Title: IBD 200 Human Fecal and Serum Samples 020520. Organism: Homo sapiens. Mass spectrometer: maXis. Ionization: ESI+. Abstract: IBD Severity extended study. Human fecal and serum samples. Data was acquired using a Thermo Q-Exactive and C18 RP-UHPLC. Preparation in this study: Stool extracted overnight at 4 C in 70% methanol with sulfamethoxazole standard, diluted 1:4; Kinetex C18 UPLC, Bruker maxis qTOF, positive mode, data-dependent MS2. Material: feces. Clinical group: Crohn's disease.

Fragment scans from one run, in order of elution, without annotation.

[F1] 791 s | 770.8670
m/z 90.976, int 5; 158.963, int 12; 226.952, int 100; 227.954, int 3; 294.937, int 6; 362.926, int 30; 430.913, int 22

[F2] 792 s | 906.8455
m/z 90.976, int 6; 158.962, int 13; 226.951, int 100; 294.937, int 15; 336.928, int 4; 362.926, int 64; 364.938, int 3; 410.856, int 3; 430.849, int 4; 430.913, int 100; 431.912, int 5; 432.929, int 4; 498.905, int 36; 540.900, int 3; 566.885, int 18; 567.892, int 3; 634.870, int 14; 702.874, int 10; 838.836, int 3

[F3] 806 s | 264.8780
m/z 72.936, int 13; 84.960, int 100; 97.969, int 24; 113.963, int 16; 115.958, int 12; 127.888, int 12; 128.870, int 20; 156.868, int 17; 156.889, int 23; 170.865, int 12; 172.859, int 12; 172.993, int 16; 178.892, int 15; 180.889, int 11; 184.885, int 12; 188.878, int 11; 189.873, int 26; 190.873, int 25; 200.869, int 21; 208.882, int 27; 215.902, int 13; 226.894, int 27

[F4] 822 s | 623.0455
m/z 289.942, int 5; 331.954, int 8; 351.957, int 8; 393.971, int 21; 413.978, int 9; 415.973, int 12; 455.985, int 17; 457.983, int 5; 475.996, int 18; 477.990, int 32; 478.986, int 4; 540.006, int 100; 541.009, int 9; 558.017, int 30

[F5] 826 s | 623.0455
m/z 291.939, int 6; 331.956, int 10; 351.958, int 5; 393.969, int 17; 413.977, int 10; 415.976, int 15; 455.987, int 19; 457.982, int 5; 475.994, int 17; 477.990, int 38; 540.007, int 100; 541.011, int 10; 558.017, int 33

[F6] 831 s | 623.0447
m/z 289.943, int 6; 331.952, int 7; 351.960, int 10; 393.970, int 18; 413.978, int 8; 415.974, int 9; 455.986, int 15; 457.982, int 6; 475.994, int 16; 477.989, int 32; 540.005, int 100; 541.009, int 11; 558.016, int 29

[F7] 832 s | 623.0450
m/z 331.953, int 8; 351.961, int 8; 393.971, int 19; 413.978, int 11; 415.973, int 13; 455.988, int 17; 457.987, int 6; 475.993, int 19; 477.988, int 33; 540.006, int 100; 541.006, int 12; 558.019, int 31
